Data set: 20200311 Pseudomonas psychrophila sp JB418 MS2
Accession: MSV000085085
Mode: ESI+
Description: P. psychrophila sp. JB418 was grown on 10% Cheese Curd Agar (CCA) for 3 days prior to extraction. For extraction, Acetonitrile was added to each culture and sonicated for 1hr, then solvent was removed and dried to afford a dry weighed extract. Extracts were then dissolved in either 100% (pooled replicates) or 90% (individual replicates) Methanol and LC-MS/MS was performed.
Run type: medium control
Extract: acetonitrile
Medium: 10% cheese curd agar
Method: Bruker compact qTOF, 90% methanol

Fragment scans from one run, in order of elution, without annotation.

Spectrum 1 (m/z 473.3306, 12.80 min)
172.1144 : 68
173.1170 : 10
174.1119 : 3
268.0175 : 2
286.0372 : 3
288.0329 : 4
471.1050 : 100
471.3658 : 5

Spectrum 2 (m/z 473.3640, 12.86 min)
172.1150 : 100
173.1179 : 16
174.1119 : 6
288.0319 : 4
471.1049 : 3
471.3684 : 3

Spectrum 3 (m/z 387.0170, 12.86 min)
148.9332 : 2
172.1126 : 17
174.1172 : 3
181.9315 : 3
201.9411 : 6
203.9542 : 3
207.0033 : 3
210.0047 : 2
211.9418 : 8
215.9548 : 5
233.0165 : 2
256.2824 : 2
296.3369 : 3
321.2303 : 2
385.2928 : 100

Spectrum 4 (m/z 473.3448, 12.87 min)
172.1150 : 67
173.1180 : 11
174.1105 : 4
286.0363 : 2
471.0938 : 3
471.1414 : 2
471.3574 : 2
473.3458 : 100

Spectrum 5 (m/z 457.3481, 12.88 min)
144.9790 : 3
169.0509 : 1
196.9674 : 2
197.0477 : 2
256.0911 : 1
276.0852 : 4
283.1139 : 3
313.1619 : 3
313.1910 : 1
316.0842 : 2
342.2645 : 2
367.4202 : 1
371.1967 : 3
371.3770 : 3
372.2714 : 2
377.1854 : 3
379.8401 : 2
384.2728 : 2
412.2415 : 1
449.1682 : 3
455.2906 : 2
455.3481 : 6
455.3939 : 2
457.3519 : 100

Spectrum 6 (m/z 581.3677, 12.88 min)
171.0786 : 2
174.1356 : 1
257.0990 : 2
281.0519 : 1
347.2193 : 1
432.1282 : 1
466.0980 : 3
486.4273 : 2
522.1783 : 1
543.9741 : 2
560.5581 : 1
578.3393 : 1
578.4473 : 1
579.2391 : 2
579.4890 : 1
581.3693 : 100

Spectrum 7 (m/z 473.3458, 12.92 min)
172.1143 : 65
173.1184 : 9
173.1595 : 2
174.1099 : 3
268.0261 : 2
286.0451 : 2
287.0361 : 2
288.0368 : 2
298.0440 : 2
471.1068 : 2
471.3168 : 2
473.3438 : 100

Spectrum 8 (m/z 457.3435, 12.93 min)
165.0898 : 2
178.1278 : 1
181.0528 : 2
190.1141 : 2
196.9939 : 1
201.0000 : 2
210.9855 : 2
237.1631 : 2
283.2596 : 2
311.3069 : 2
314.1030 : 1
315.0702 : 2
326.1694 : 2
329.1001 : 3
341.2646 : 1
355.1422 : 2
377.2613 : 2
383.1310 : 1
397.2015 : 2
411.3152 : 2
419.2932 : 2
455.2162 : 2
455.3592 : 2
457.3476 : 100

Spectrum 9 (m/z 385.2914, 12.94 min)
146.9353 : 3
159.1242 : 5
164.9741 : 4
166.9673 : 3
172.1160 : 4
173.0917 : 3
173.1184 : 3
180.9327 : 3
183.0475 : 3
198.9356 : 3
201.9365 : 3
202.9410 : 3
210.9163 : 3
211.9328 : 4
214.0927 : 4
234.9408 : 2
235.9376 : 4
238.0611 : 2
244.1268 : 3
266.9584 : 2
294.3138 : 3
296.3142 : 2
309.1299 : 2
313.1652 : 3
314.1438 : 2
319.0641 : 3
383.1276 : 2
385.2913 : 100

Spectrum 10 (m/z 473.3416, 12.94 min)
172.1142 : 58
173.1169 : 13
174.1078 : 5
286.0337 : 4
471.1106 : 4
471.3170 : 2
471.3498 : 3
471.3828 : 2
473.3438 : 100

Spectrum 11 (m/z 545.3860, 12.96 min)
165.8694 : 69
437.2074 : 62
543.3923 : 100
543.4358 : 90

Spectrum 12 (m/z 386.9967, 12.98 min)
172.1154 : 10
201.9446 : 11
203.9399 : 6
211.9389 : 2
215.9556 : 3
287.0392 : 2
294.3114 : 2
295.0319 : 2
295.3119 : 2
385.2923 : 100

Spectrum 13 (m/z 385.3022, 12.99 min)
144.9446 : 20
146.9387 : 25
146.9487 : 29
162.1299 : 25
163.9758 : 23
164.9298 : 27
172.1136 : 100
175.9664 : 31
179.9305 : 18
180.9339 : 63
182.0983 : 21
182.9161 : 17
201.9431 : 47
201.9748 : 39
203.9341 : 18
204.0293 : 34
210.9622 : 18
211.9526 : 18
214.9636 : 26
219.1701 : 19
223.9447 : 17
237.9587 : 22
263.2023 : 20
294.3128 : 43
297.1693 : 24
304.9105 : 25
306.9681 : 18
383.2953 : 18

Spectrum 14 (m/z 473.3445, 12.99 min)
172.1152 : 55
173.1202 : 7
174.1172 : 4
270.0247 : 1
286.0338 : 1
288.0233 : 2
302.0427 : 1
471.1030 : 1
471.3482 : 3
471.3935 : 2
473.3438 : 100

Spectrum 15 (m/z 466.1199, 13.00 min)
144.9333 : 11
146.9402 : 15
159.0178 : 16
162.9618 : 13
163.9839 : 15
172.1169 : 90
173.1178 : 12
205.0062 : 100
207.0044 : 41
215.0066 : 24
216.9984 : 17
219.0210 : 46
221.0156 : 12
229.0409 : 46
230.0527 : 15
231.0248 : 16
233.0422 : 27
235.0322 : 11
247.0532 : 24
249.0471 : 12
261.0310 : 12
263.0276 : 26
263.0498 : 19
281.0400 : 12
313.1235 : 14
356.1765 : 13
433.1384 : 11
464.3104 : 40

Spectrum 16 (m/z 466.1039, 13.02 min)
172.1154 : 100
173.1178 : 22
184.0228 : 9
187.0023 : 9
202.9835 : 9
205.0038 : 34
206.0044 : 9
206.9970 : 8
215.0008 : 21
216.9987 : 8
219.0231 : 41
221.0150 : 11
229.0159 : 18
229.0443 : 14
231.0420 : 12
232.0330 : 8
233.0407 : 7
247.0497 : 17
251.0173 : 7
261.0335 : 11
263.0317 : 20
265.0229 : 8
281.0461 : 8
283.0404 : 11
313.1219 : 11
315.1226 : 8
464.3042 : 37
466.1051 : 38

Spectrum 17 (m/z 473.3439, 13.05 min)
172.1154 : 62
173.1163 : 8
174.1111 : 5
268.0219 : 2
286.0308 : 2
288.0328 : 2
471.1056 : 4
471.3225 : 3
471.3691 : 3
473.3437 : 100

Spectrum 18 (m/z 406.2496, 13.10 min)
149.1327 : 16
151.1270 : 11
155.0777 : 14
164.0621 : 20
165.0730 : 27
167.0856 : 19
171.0678 : 14
173.0791 : 15
177.0668 : 12
179.0795 : 41
180.0811 : 43
181.0904 : 53
194.1084 : 18
195.8728 : 11
195.9239 : 15
196.1158 : 100
200.1212 : 12
201.0095 : 12
226.1022 : 16
232.0860 : 12
251.1407 : 12
293.1366 : 75
320.2567 : 11
333.1468 : 12
334.1663 : 19
390.2234 : 12
399.8081 : 11
404.3249 : 13

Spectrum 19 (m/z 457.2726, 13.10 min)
146.0054 : 5
167.1010 : 3
167.1426 : 4
170.9938 : 3
171.1347 : 4
183.0940 : 3
185.1380 : 4
187.1508 : 3
189.0159 : 7
217.2070 : 3
227.1908 : 4
256.2709 : 3
259.3105 : 3
263.9462 : 4
275.1133 : 3
283.2669 : 6
289.1208 : 5
313.1446 : 10
320.2539 : 6
345.0901 : 3
348.1057 : 3
369.2235 : 3
371.1893 : 3
401.2578 : 4
411.2991 : 3
455.3195 : 9
455.3895 : 5
457.2775 : 100

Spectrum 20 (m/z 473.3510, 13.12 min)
172.1151 : 59
173.1203 : 7
174.1126 : 5
288.0372 : 2
471.1103 : 3
471.3600 : 3
471.4139 : 1
473.3444 : 100

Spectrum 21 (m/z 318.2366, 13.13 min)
316.1744 : 1
316.2210 : 5
318.2400 : 100

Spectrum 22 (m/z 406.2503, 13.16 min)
152.0699 : 27
153.0710 : 22
171.0607 : 19
172.1246 : 18
178.0759 : 31
179.0822 : 47
180.0732 : 33
181.0864 : 59
183.1224 : 15
196.0877 : 15
196.1135 : 100
198.1159 : 16
262.1786 : 16
293.1300 : 62
294.1416 : 15

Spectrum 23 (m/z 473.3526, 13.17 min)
172.1150 : 100
173.1189 : 17
174.1077 : 5
286.0343 : 4
302.0488 : 2
471.1042 : 4
471.3637 : 5

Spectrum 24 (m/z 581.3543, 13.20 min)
155.0767 : 44
157.0730 : 63
171.0642 : 51
187.0619 : 51
199.0906 : 51
243.1293 : 46
259.1168 : 100
264.0878 : 48
361.1449 : 48
382.0498 : 48
467.0922 : 51
482.4954 : 70
506.3262 : 51
507.2214 : 56
530.0629 : 65
578.8253 : 62
579.3865 : 58
579.4398 : 49

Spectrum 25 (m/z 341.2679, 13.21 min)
153.9792 : 22
157.0753 : 20
171.9747 : 31
172.1135 : 41
173.0386 : 18
173.9874 : 31
178.0157 : 18
180.0381 : 23
184.9749 : 21
189.9763 : 20
193.0059 : 18
210.0433 : 26
216.0116 : 28
218.1884 : 20
226.0206 : 19
228.0320 : 57
232.0807 : 21
236.0298 : 19
236.9873 : 25
244.0472 : 26
246.0451 : 100
254.0267 : 43
256.0415 : 97
290.0274 : 43
298.0506 : 39
318.0580 : 30
339.1267 : 26
341.2718 : 94

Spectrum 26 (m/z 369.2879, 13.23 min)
159.1126 : 16
198.1196 : 15
212.2410 : 15
279.1871 : 18
324.3316 : 100
325.3333 : 20
369.2918 : 49

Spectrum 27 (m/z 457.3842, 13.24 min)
256.2631 : 77
320.2504 : 91
331.1034 : 57
391.2044 : 65
450.7271 : 68
455.3335 : 100

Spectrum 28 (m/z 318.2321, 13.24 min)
204.0899 : 12
251.8980 : 8
302.2790 : 11
316.1795 : 18
316.2239 : 100

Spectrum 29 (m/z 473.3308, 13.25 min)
172.1150 : 100
173.1175 : 14
174.1095 : 8
286.0303 : 5
300.0479 : 2
471.1037 : 2
471.3264 : 2
471.3653 : 5

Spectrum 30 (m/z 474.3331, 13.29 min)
172.1150 : 100
173.1213 : 14
174.1087 : 12
175.1122 : 2
286.0343 : 2
287.0388 : 2
288.0518 : 2
472.1126 : 3
472.3385 : 4

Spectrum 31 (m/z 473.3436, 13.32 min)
172.1144 : 45
173.1215 : 6
174.1202 : 2
204.0840 : 1
251.0409 : 1
270.0192 : 1
286.0363 : 2
287.0189 : 1
287.0547 : 1
288.0284 : 1
288.0690 : 1
301.0585 : 1
471.0981 : 2
471.2027 : 1
471.3037 : 1
471.3593 : 2
471.4109 : 1
471.4497 : 1
473.3446 : 100

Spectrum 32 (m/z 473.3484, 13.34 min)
172.1135 : 40
173.1219 : 7
174.1071 : 2
175.1154 : 2
209.0052 : 1
233.1833 : 1
268.0242 : 1
286.0291 : 1
288.0200 : 1
297.0606 : 1
297.9109 : 1
398.4629 : 1
471.1145 : 2
471.3257 : 3
471.3628 : 3
473.3425 : 100

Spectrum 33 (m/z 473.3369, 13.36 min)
148.0208 : 2
172.1162 : 100
173.1178 : 25
174.1105 : 13
175.1165 : 2
196.0986 : 2
268.0306 : 3
285.7834 : 2
286.0331 : 7
365.0713 : 3
471.0999 : 4
471.3282 : 10
471.3568 : 6

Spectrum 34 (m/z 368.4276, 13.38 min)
158.0909 : 26
171.0705 : 32
215.0790 : 30
224.1254 : 32
256.1043 : 27
283.2677 : 48
324.3226 : 100
324.3994 : 28
353.2114 : 31
366.3756 : 38

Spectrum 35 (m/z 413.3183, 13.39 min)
154.0873 : 82
225.1716 : 75
233.9762 : 100
269.2536 : 82
323.3049 : 75

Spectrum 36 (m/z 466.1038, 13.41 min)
145.9400 : 21
147.0191 : 25
172.1134 : 84
192.0333 : 16
193.9958 : 19
204.0891 : 17
205.0069 : 100
206.9963 : 17
212.9910 : 19
215.0131 : 32
219.0200 : 66
220.9825 : 20
229.0146 : 28
229.0426 : 53
230.0839 : 16
232.0316 : 15
233.0392 : 18
247.0515 : 20
263.0379 : 23
281.0420 : 35
313.1255 : 23
315.1279 : 18
357.1750 : 20
402.1713 : 18
403.1535 : 23
463.2989 : 20
464.3136 : 30
464.3739 : 15

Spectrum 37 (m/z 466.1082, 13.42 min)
172.1146 : 100
173.0363 : 16
179.0057 : 14
199.0953 : 14
205.0088 : 57
207.0138 : 19
215.0056 : 24
216.0210 : 20
219.0183 : 92
220.0260 : 16
221.0163 : 48
229.0120 : 13
229.0417 : 30
230.0793 : 17
231.0415 : 15
232.0813 : 14
233.0326 : 22
247.0543 : 57
251.0364 : 14
263.0314 : 22
281.0430 : 15
313.1218 : 16
420.0269 : 14
432.1201 : 15
463.3343 : 18
463.3726 : 17
464.2993 : 53
466.1066 : 69

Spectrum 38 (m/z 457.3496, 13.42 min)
171.1014 : 2
173.1154 : 3
187.0371 : 2
190.1297 : 2
212.1181 : 2
275.1158 : 2
298.1162 : 1
298.1629 : 2
312.1930 : 2
313.1537 : 2
316.1284 : 2
320.2569 : 1
370.2507 : 1
372.1519 : 1
412.2849 : 2
413.2699 : 2
415.4386 : 1
425.2336 : 2
455.1710 : 1
455.3330 : 2
455.3714 : 3
455.4365 : 2
457.3440 : 100

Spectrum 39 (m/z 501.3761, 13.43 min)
148.9469 : 2
172.1187 : 3
174.1003 : 1
204.0908 : 2
215.9715 : 1
224.1182 : 2
298.2552 : 1
298.9313 : 2
329.3000 : 1
349.0318 : 1
373.2490 : 3
382.0237 : 5
382.0540 : 3
384.0130 : 2
397.2552 : 2
426.2699 : 2
499.3205 : 2
499.3547 : 6
501.3770 : 100

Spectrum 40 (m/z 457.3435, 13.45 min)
171.0052 : 2
183.1023 : 2
200.2079 : 2
207.0243 : 2
244.1322 : 1
276.1918 : 2
313.1616 : 2
315.1236 : 1
320.2443 : 1
336.2473 : 1
347.0936 : 1
383.1809 : 2
387.2325 : 1
400.2464 : 1
455.2175 : 2
455.3347 : 3
457.3474 : 100

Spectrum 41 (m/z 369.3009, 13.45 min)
147.0826 : 37
166.0804 : 21
172.1224 : 36
176.1139 : 21
198.2258 : 26
283.2626 : 29
308.3268 : 28
324.3277 : 100
325.3199 : 49

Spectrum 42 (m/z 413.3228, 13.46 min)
158.0941 : 2
161.1026 : 2
175.0629 : 4
217.0810 : 3
221.9844 : 3
231.0190 : 2
238.1868 : 2
283.2785 : 2
311.2807 : 2
313.1540 : 2
329.2402 : 2
351.0454 : 3
353.2184 : 2
369.2166 : 2
411.3497 : 3
411.4121 : 2
413.3203 : 100

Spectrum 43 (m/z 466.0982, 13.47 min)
144.9459 : 19
157.0032 : 14
159.0123 : 19
171.0062 : 13
171.9745 : 17
172.1135 : 100
201.0182 : 15
205.0050 : 77
206.9990 : 24
215.0029 : 32
219.0237 : 62
221.0191 : 25
229.0158 : 28
229.0457 : 36
231.0106 : 13
231.0385 : 21
232.0271 : 13
233.0289 : 14
234.0302 : 15
235.0308 : 14
263.0332 : 17
281.0434 : 18
313.1241 : 16
356.1694 : 13
402.1696 : 22
432.1164 : 13
463.3010 : 14
464.3112 : 39

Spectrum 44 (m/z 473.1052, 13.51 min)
172.1149 : 100
173.1173 : 8
174.1079 : 3
286.0316 : 3
471.1154 : 3
471.3545 : 3
473.1024 : 4

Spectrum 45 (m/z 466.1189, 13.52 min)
145.9468 : 15
160.0265 : 17
162.9568 : 14
172.1181 : 85
173.1160 : 21
189.9831 : 20
205.0065 : 100
207.0012 : 29
215.0028 : 55
215.9980 : 15
217.0006 : 15
218.9915 : 13
219.0236 : 74
220.0296 : 20
221.0178 : 21
229.0340 : 35
230.0414 : 14
231.0372 : 35
247.0497 : 33
248.0590 : 15
249.0499 : 15
263.0282 : 28
281.0402 : 30
313.1145 : 17
313.1454 : 15
433.1336 : 14
463.3146 : 34
464.3121 : 38

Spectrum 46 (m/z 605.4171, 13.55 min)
176.0939 : 2
243.0787 : 2
384.0203 : 3
468.1078 : 3
471.1314 : 3
501.3850 : 2
501.4172 : 2
538.3304 : 2
603.4340 : 5
603.5186 : 3
605.4231 : 100

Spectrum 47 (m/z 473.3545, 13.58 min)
172.1147 : 100
173.1204 : 20
174.1087 : 7
174.1305 : 2
175.1165 : 3
286.0396 : 3
288.0310 : 4
471.1081 : 3
471.3770 : 4

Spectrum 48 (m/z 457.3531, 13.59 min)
160.1128 : 1
172.1402 : 1
189.0269 : 1
223.9712 : 1
228.2325 : 2
236.1560 : 2
251.1219 : 1
253.1497 : 2
301.0536 : 1
313.1786 : 2
315.1582 : 1
316.1186 : 1
320.2466 : 2
331.0991 : 2
345.1264 : 1
363.2020 : 1
372.2280 : 1
382.2072 : 1
383.1550 : 2
389.2094 : 1
455.2321 : 1
455.3145 : 3
455.3439 : 4
457.3517 : 100

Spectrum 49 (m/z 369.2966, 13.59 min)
158.0962 : 11
160.1101 : 11
170.1104 : 12
176.1472 : 10
190.0771 : 9
196.1112 : 20
261.1592 : 15
324.3288 : 100
325.3264 : 36
369.2998 : 42

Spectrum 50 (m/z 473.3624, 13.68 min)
172.1148 : 100
173.1199 : 18
174.1157 : 7
286.0237 : 2
288.0371 : 2
471.1057 : 5
471.3170 : 3
471.3604 : 4

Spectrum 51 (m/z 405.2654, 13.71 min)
157.1015 : 2
165.0882 : 2
171.0584 : 1
171.0711 : 2
178.0901 : 2
180.0886 : 2
191.1123 : 2
196.1120 : 5
203.0644 : 2
208.1712 : 1
213.0809 : 2
235.0930 : 2
244.0905 : 2
273.1609 : 2
283.2625 : 2
284.2703 : 3
292.1463 : 2
293.1302 : 11
293.2158 : 2
294.1353 : 2
337.0952 : 2
341.3262 : 2
359.2412 : 1
371.1706 : 1
390.2353 : 3
391.2325 : 2
403.3835 : 2
405.2630 : 100
